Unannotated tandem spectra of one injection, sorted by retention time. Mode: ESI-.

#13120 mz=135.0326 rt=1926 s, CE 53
65.015[0.631]
91.992[0.387]
92.026[1.000]
99.926[0.410]
106.030[0.328]
135.032[0.851]

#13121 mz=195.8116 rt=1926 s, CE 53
52.468[0.371]
61.988[0.885]
75.476[0.421]
79.174[0.481]
83.397[0.408]
85.509[0.433]
109.556[0.487]
119.878[0.512]
133.708[0.565]
139.559[0.622]
160.843[1.000]

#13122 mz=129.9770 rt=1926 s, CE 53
55.370[0.118]
59.849[0.124]
61.988[1.000]
86.737[0.131]

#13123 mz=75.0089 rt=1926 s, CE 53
60.513[0.294]
61.365[0.334]
65.890[0.330]
68.068[0.349]
75.009[1.000]

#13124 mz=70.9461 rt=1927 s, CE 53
71.014[1.000]

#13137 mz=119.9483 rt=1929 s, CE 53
61.988[1.000]

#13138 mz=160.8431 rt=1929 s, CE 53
79.899[0.084]
80.899[0.089]
84.926[0.079]
90.891[0.093]
91.991[0.145]
160.843[1.000]

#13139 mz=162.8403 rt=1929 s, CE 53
61.988[1.000]
162.841[0.256]

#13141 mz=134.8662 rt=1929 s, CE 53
65.015[0.084]
65.070[0.056]
92.026[0.198]
99.927[0.100]
123.063[0.062]
134.867[1.000]

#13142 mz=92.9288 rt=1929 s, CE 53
64.007[0.295]
65.015[1.000]
65.999[0.382]
92.929[0.874]

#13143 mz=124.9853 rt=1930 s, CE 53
61.988[1.000]
96.961[0.193]

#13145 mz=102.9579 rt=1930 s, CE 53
59.014[0.527]
61.988[1.000]
67.981[0.321]
79.940[0.364]
91.993[0.405]

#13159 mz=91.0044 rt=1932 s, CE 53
59.451[0.783]
66.798[0.868]
88.578[1.000]

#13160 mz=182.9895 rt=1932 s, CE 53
68.996[1.000]
112.987[0.259]

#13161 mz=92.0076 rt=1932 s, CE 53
51.779[0.744]
57.001[0.895]
57.042[0.824]
61.130[1.000]
70.360[0.811]

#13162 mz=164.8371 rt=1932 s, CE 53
61.988[0.983]
65.010[0.219]
70.516[0.246]
82.189[0.233]
164.838[1.000]

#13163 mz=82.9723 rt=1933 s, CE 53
51.285[0.767]
51.938[1.000]
64.166[0.938]
71.495[0.895]

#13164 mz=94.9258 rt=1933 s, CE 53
70.988[0.358]
77.533[0.373]
91.990[0.468]
94.926[1.000]

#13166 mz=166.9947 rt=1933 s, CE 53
68.996[1.000]
102.005[0.146]
104.101[0.147]
150.164[0.142]

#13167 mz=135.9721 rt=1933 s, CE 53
61.988[1.000]
65.015[0.050]
91.992[0.090]
135.972[0.140]

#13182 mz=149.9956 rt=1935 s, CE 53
61.989[0.149]
69.926[0.162]
90.107[0.155]
91.992[0.407]
106.006[0.684]
148.045[0.196]
149.995[1.000]

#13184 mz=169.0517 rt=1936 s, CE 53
67.081[0.475]
83.015[1.000]
85.030[0.674]
126.142[0.523]
129.839[0.640]
169.052[0.969]

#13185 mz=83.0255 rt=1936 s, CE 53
79.717[0.086]
83.026[1.000]

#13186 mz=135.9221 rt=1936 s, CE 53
61.875[0.062]
61.988[1.000]
65.094[0.058]

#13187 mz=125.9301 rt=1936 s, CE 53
59.789[0.213]
70.751[0.221]
91.990[0.443]
118.044[0.248]
119.555[0.229]
125.931[1.000]

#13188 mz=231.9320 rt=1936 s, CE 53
61.988[1.000]
75.010[0.044]
84.006[0.043]
91.989[0.067]
99.927[0.115]
151.900[0.060]
164.215[0.055]

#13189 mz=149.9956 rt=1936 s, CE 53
78.889[0.451]
82.939[0.457]
91.991[1.000]
108.022[0.489]

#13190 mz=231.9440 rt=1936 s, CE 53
61.988[1.000]
91.993[0.105]
99.927[0.192]
113.940[0.053]
180.045[0.057]
198.192[0.055]

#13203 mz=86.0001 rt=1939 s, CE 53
53.833[0.045]
56.662[0.048]
65.188[0.049]
74.893[0.042]
82.358[0.045]
86.000[1.000]

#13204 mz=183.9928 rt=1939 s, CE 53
68.996[1.000]
69.999[0.469]
91.993[0.050]
112.987[0.062]
113.990[0.180]
137.907[0.042]

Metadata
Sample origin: Mus musculus
Instrument: Thermo Q Exactive Orbitrap
Sample: treatment: vehicle (saline); time: 4 h after injection; material: duodenum intestinal content; chromatography: HILIC; Merck SeQuant ZIC-HILIC (150 x 2.1 mm, 5 µm); sample source: Intestinal content; treatment group: Vehicle
Title: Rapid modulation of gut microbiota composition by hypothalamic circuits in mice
